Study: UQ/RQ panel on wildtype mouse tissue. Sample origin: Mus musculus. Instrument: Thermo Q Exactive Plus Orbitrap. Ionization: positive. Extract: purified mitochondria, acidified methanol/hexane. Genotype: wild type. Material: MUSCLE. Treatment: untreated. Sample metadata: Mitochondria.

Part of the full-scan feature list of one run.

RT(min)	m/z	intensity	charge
0.42	684.250	5.6e4	-
0.48	792.556	3.0e5	1
0.48	715.209	7.9e4	1
0.48	928.773	7.6e4	1
0.48	702.268	6.8e4	1
0.48	900.744	7.2e4	1
0.48	652.413	8.6e4	1
0.48	696.437	6.0e4	1
0.48	608.386	1.1e5	1
0.85	840.569	6.2e4	1
0.89	768.539	1.2e6	1
0.89	751.512	3.5e5	-
0.89	773.494	2.6e5	1
0.89	752.516	2.8e5	1
0.91	708.491	1.9e5	1
0.94	664.462	2.7e5	1
0.97	620.438	2.4e5	1
1.02	644.496	7.5e4	1
1.05	600.469	7.7e4	1
1.17	658.511	8.3e4	1
1.21	614.485	1.5e5	1
1.34	793.558	2.4e5	-
1.37	792.555	4.7e5	-
1.41	628.498	7.0e4	1
1.41	794.562	7.2e4	-
2.08	768.556	7.4e4	-
2.63	619.500	1.2e5	-
2.63	756.552	9.5e4	-
3.91	675.567	6.6e4	1
3.91	926.759	5.9e4	1
3.92	734.570	1.5e6	1
3.92	760.585	6.3e5	1
3.92	756.552	3.4e5	1
3.92	810.600	2.4e5	1
3.92	788.621	2.2e5	1
3.92	762.604	2.1e5	1
3.92	786.603	1.9e5	-
3.92	928.774	1.9e5	1
3.92	782.568	1.7e5	1
3.92	758.569	1.6e5	1
3.92	900.744	1.4e5	1
3.92	732.557	1.0e5	1
3.92	784.586	9.8e4	1
3.92	787.596	9.1e4	-
3.92	790.555	8.7e4	-
3.92	815.699	8.2e4	-
3.92	954.790	8.1e4	1
3.92	834.603	8.0e4	1
3.92	806.573	7.6e4	1
3.92	768.567	6.2e4	-
3.92	808.587	6.1e4	1
3.92	813.681	5.9e4	-
3.98	764.538	6.3e4	1
3.99	794.574	9.3e4	1
3.99	836.531	5.9e4	1
4.00	728.562	1.1e5	1
4.00	762.618	9.2e4	-
4.01	776.567	5.7e4	1
4.02	793.566	5.7e4	-
4.04	766.539	7.9e4	-
4.04	702.541	5.6e4	-
4.06	752.547	6.3e4	1
4.07	678.482	1.0e5	-
4.07	635.464	6.2e4	-
4.09	628.196	9.7e5	1
4.09	840.539	1.0e5	1
4.10	812.506	2.5e5	1
4.10	634.455	9.6e4	-
4.11	817.459	8.2e4	1
4.11	644.500	8.2e4	-
4.11	658.507	6.8e4	1
4.12	648.390	9.1e5	-
4.12	676.419	3.4e5	-
4.12	650.394	1.0e5	1
4.12	716.552	8.8e4	-
4.12	906.559	7.7e4	1
4.12	744.583	6.0e4	-
4.13	780.585	5.7e4	-
4.14	610.624	7.9e4	1
4.15	672.522	1.6e5	1
4.15	678.481	1.2e5	1
4.15	700.552	8.3e4	1
4.15	884.685	5.6e4	-
4.16	871.545	1.6e5	-
4.16	688.520	8.2e4	1
4.17	631.363	2.8e5	-
4.17	934.570	1.2e5	-
4.17	649.383	1.0e5	-
4.17	686.538	8.4e4	1
4.17	635.475	7.8e4	-
4.17	840.656	6.8e4	-
4.19	722.509	1.0e5	1
4.19	648.481	1.0e5	1
4.19	796.623	8.2e4	1
4.19	606.473	6.1e4	2
4.20	897.558	2.2e5	-
4.20	628.501	1.7e5	-
4.20	665.464	8.0e4	-
4.20	780.581	7.7e4	-
4.20	612.503	7.1e4	-
4.20	629.512	6.8e4	-
4.20	656.535	6.0e4	-
4.20	752.065	5.7e4	-
4.20	817.470	5.7e4	-
4.20	621.435	5.6e4	-
4.21	603.455	1.6e5	-
4.21	735.553	1.0e5	-
4.21	793.586	8.7e4	-
4.21	686.400	5.8e4	-
4.22	856.520	1.1e5	1
4.22	619.460	8.8e4	-
4.22	935.572	7.4e4	-
4.22	648.982	6.2e4	1
4.22	964.633	5.9e4	-
4.23	632.395	4.9e6	1
4.23	615.369	3.6e6	1
4.23	637.348	2.2e5	1
4.23	662.008	1.9e5	-
4.23	693.543	6.1e4	-
4.23	751.568	6.0e4	-
4.24	702.215	1.1e6	1
4.24	607.392	1.1e6	1
4.24	632.987	1.7e5	-
4.24	680.478	1.7e5	1
4.24	706.522	1.3e5	2
4.24	677.504	1.1e5	2
4.24	764.560	9.9e4	2
4.24	736.045	9.2e4	2
4.24	794.086	7.3e4	2
4.24	772.625	6.3e4	-
4.25	691.535	1.3e5	1
4.25	603.966	1.1e5	-
4.26	623.386	1.5e5	-
4.26	822.607	7.6e4	2
4.27	962.632	1.6e5	1
4.27	604.459	6.5e4	-
4.28	656.512	1.5e5	1
4.28	600.470	7.3e4	-
4.29	632.484	2.1e5	1
4.29	729.419	1.4e5	-
4.29	773.446	8.8e4	-
4.29	601.472	5.7e4	-
4.30	719.548	3.0e5	2
4.30	690.528	3.0e5	2
4.30	661.511	2.6e5	1
4.30	688.522	7.9e4	1
4.31	682.455	5.7e5	-
4.31	710.489	4.3e5	-
4.31	666.435	2.9e5	1
4.31	639.456	6.8e4	-
4.32	619.412	1.1e6	-
4.32	647.420	4.0e5	1
4.32	616.372	2.6e5	-
4.32	636.440	2.3e5	-
4.32	641.368	2.3e5	1
4.33	630.393	8.0e4	-
4.33	686.392	5.9e4	-
4.34	695.444	1.2e6	-
4.34	712.469	9.1e5	1
4.34	740.500	6.2e5	1
4.34	717.421	3.1e5	-
4.34	748.569	2.7e5	2
4.36	679.450	7.3e6	1
4.36	696.473	2.7e6	1
4.36	724.506	2.1e6	1
4.36	701.429	1.3e6	-
4.36	776.233	8.1e5	1
4.36	777.590	2.5e5	2
4.36	766.515	1.7e5	1
4.36	753.538	1.5e5	-
4.36	607.386	6.8e4	-
4.36	630.475	5.8e4	-
4.37	806.610	1.9e5	2
4.37	835.634	1.5e5	2
4.37	904.635	8.0e4	1
4.37	702.544	6.6e4	1
4.37	602.432	6.4e4	-
4.37	603.523	5.9e4	-
4.39	734.534	7.2e4	1
4.41	864.653	1.0e5	2
4.41	894.175	5.5e4	1
4.43	800.666	1.0e5	-
4.43	802.600	9.4e4	-
4.43	627.414	9.3e4	-
4.43	886.621	9.2e4	1
4.43	616.466	6.8e4	-
4.44	647.423	5.0e6	1
4.44	726.485	1.1e6	1
4.44	703.409	5.9e5	-
4.44	710.453	5.3e5	1
4.44	623.386	3.9e5	1
4.44	698.450	1.6e5	-
4.44	822.646	1.0e5	1
4.44	893.688	7.4e4	-
4.44	686.402	6.0e4	-
4.44	828.625	6.0e4	1
4.45	649.405	2.7e6	1
4.45	694.460	8.4e5	1
4.45	671.383	3.5e5	1
4.45	722.493	2.6e5	1
4.45	613.435	8.5e4	-
4.46	666.429	3.3e5	1
4.46	752.508	8.0e4	-
4.46	725.459	7.1e4	-
4.46	728.463	6.1e4	-
4.47	729.416	1.5e5	1
4.49	958.591	2.8e5	1
4.49	635.380	1.4e5	-
4.49	634.558	5.6e4	-
4.50	639.382	7.1e5	1
4.50	850.252	5.7e5	1
4.50	650.539	1.1e5	1
4.50	821.565	6.4e4	-
4.50	864.702	5.7e4	-
4.51	712.470	7.8e5	1
4.51	738.486	4.9e5	1
4.51	652.557	3.8e5	1
4.51	860.609	3.6e5	1
4.51	740.498	3.4e5	-
4.51	721.459	3.3e5	-
4.51	893.582	2.1e5	-
4.51	717.425	2.0e5	1
4.51	766.519	1.6e5	-
4.51	657.506	1.5e5	-
4.51	637.399	1.4e5	-
4.51	743.441	1.4e5	-
4.51	680.606	1.3e5	1
4.51	767.512	9.2e4	-
4.51	783.552	8.3e4	-
4.51	829.620	7.6e4	-
4.51	612.519	6.5e4	-
4.51	678.590	6.4e4	-
4.52	835.588	8.4e5	1
4.52	888.641	7.4e5	1
4.52	695.446	3.2e5	-
4.52	768.523	2.3e5	-
4.52	694.615	1.4e5	-
4.52	932.665	1.2e5	-
4.52	614.475	1.1e5	1
4.52	808.683	1.0e5	-
4.52	906.642	7.1e4	-
4.52	699.591	6.3e4	-
4.53	830.637	3.0e6	1
4.53	634.543	9.3e5	-
4.53	686.556	7.4e5	1
4.53	684.557	4.9e5	1
4.53	691.511	3.1e5	-
4.53	856.652	3.0e5	1
4.53	744.567	3.0e5	1
4.53	639.496	2.5e5	-
4.53	858.668	2.1e5	1
4.53	806.650	2.0e5	-
4.53	617.514	1.9e5	1
4.53	992.726	1.7e5	1
4.53	603.535	1.7e5	-
4.53	816.624	1.5e5	1
4.53	672.536	1.5e5	-
4.53	967.723	1.3e5	-
4.53	800.648	1.2e5	-
4.53	730.560	1.1e5	-
4.53	778.623	1.0e5	1
4.53	782.658	1.0e5	-
4.53	615.584	1.0e5	1
4.53	750.659	1.0e5	1
4.53	794.693	9.6e4	-
4.53	886.650	9.5e4	-
4.53	971.776	9.5e4	1
4.53	662.563	8.7e4	-
4.53	655.476	8.5e4	-
4.53	601.528	8.5e4	1
4.53	842.655	7.9e4	-
4.53	848.628	7.4e4	-
4.53	851.569	7.4e4	-
4.53	869.710	7.3e4	-
4.53	696.613	7.0e4	1
4.53	847.620	6.3e4	-
4.53	722.643	6.1e4	1
4.53	966.742	6.1e4	-
4.53	622.585	5.8e4	-
4.53	900.640	5.7e4	1
4.53	732.550	5.6e4	-
4.54	607.393	5.4e6	1
4.54	624.419	2.1e6	1
4.54	652.450	1.6e6	1
4.54	643.484	1.6e6	1
4.54	680.479	9.3e5	1
4.54	660.539	8.3e5	1
4.54	936.753	6.2e5	-
4.54	962.772	5.1e5	1
4.54	700.574	4.7e5	1
4.54	714.589	3.3e5	1
4.54	629.375	3.0e5	1
4.54	772.599	2.9e5	1
4.54	758.582	2.6e5	1
4.54	844.649	2.4e5	1
4.54	694.461	2.1e5	-
4.54	705.524	2.1e5	-
4.54	938.775	1.9e5	-
4.54	760.595	1.4e5	1
4.54	736.527	1.4e5	-
4.54	910.743	1.3e5	1
4.54	942.718	1.3e5	1
4.54	766.653	1.1e5	-
4.54	812.505	1.1e5	-
4.54	825.661	1.0e5	-
4.54	826.669	1.0e5	1
4.54	712.584	1.0e5	1
4.54	756.610	1.0e5	-
4.54	852.713	9.5e4	-
4.54	740.618	9.2e4	-
4.54	846.631	8.6e4	-
4.54	742.602	8.5e4	-
4.54	896.742	8.5e4	-
4.54	610.620	8.5e4	1
4.54	915.695	8.4e4	-
4.54	958.736	8.4e4	-
4.54	869.691	8.2e4	-
4.54	815.658	8.2e4	-
4.54	874.627	8.0e4	1
4.54	741.613	7.8e4	-
4.54	922.759	7.8e4	-
4.54	960.755	7.7e4	-
4.54	884.698	7.5e4	1
4.54	948.752	7.0e4	-
4.54	743.596	7.0e4	-
4.54	867.704	6.8e4	-
4.54	871.709	6.8e4	-
4.54	738.645	6.7e4	-
4.54	718.556	6.4e4	-
4.54	924.758	6.4e4	-
4.54	969.740	6.3e4	1
4.54	726.597	5.9e4	-
4.54	909.717	5.9e4	-
4.54	975.755	5.6e4	-
4.55	631.496	1.3e6	1
4.55	802.598	8.1e5	1
4.55	807.546	4.3e5	-
4.55	605.376	2.4e5	1
4.55	818.631	2.0e5	-
4.55	916.674	1.4e5	1
4.55	770.600	1.3e5	1
4.55	719.540	1.2e5	-
4.55	728.599	1.2e5	-
4.55	828.644	1.0e5	-
4.55	706.509	9.3e4	-
4.55	871.694	7.7e4	-
4.55	729.614	7.3e4	-
4.55	849.603	7.1e4	-
4.55	754.641	6.9e4	-
4.55	959.763	6.8e4	-
4.55	755.627	6.4e4	-
4.55	605.553	6.2e4	-
4.55	893.737	5.9e4	-
4.55	708.633	5.8e4	1
4.56	641.470	6.0e5	-
4.57	679.450	8.6e5	-
4.57	696.475	7.8e5	1
4.57	623.388	4.8e5	-
4.57	701.425	1.8e5	-
4.57	787.611	1.7e5	-
4.57	706.622	7.8e4	1
4.58	724.509	5.4e5	-
4.58	621.409	2.8e5	1
4.58	661.436	2.5e5	1
4.58	678.470	1.4e5	-
4.58	638.436	1.1e5	-
4.58	628.487	1.0e5	-
4.58	766.523	9.2e4	-
4.59	791.560	1.2e5	-
4.59	604.545	1.1e5	-
4.59	735.527	7.0e4	-
4.60	647.460	6.0e6	1
4.60	692.516	9.6e5	1
4.60	720.540	3.4e5	1
4.60	669.440	2.6e5	-
4.60	961.803	1.7e5	1
4.60	764.677	7.7e4	1
4.60	908.754	6.9e4	-
4.61	812.625	3.4e5	1
4.61	817.584	1.9e5	1
4.61	838.638	1.8e5	1
4.61	611.457	1.5e5	-
4.61	939.837	1.5e5	-
4.61	960.777	1.2e5	-
4.61	843.582	1.1e5	-
4.61	768.467	1.0e5	-
4.61	614.627	7.1e4	-
4.61	627.447	5.6e4	-
4.62	780.644	1.2e5	-
4.62	822.715	7.5e4	-
4.62	859.689	6.9e4	-
4.62	638.570	5.9e4	-
4.63	863.617	1.0e5	-
4.63	636.558	9.9e4	-
4.63	733.555	9.9e4	-
4.63	728.605	9.4e4	-
4.63	642.507	8.9e4	-
4.63	615.493	6.6e4	-
4.63	688.622	5.7e4	-
4.64	916.747	1.5e5	1
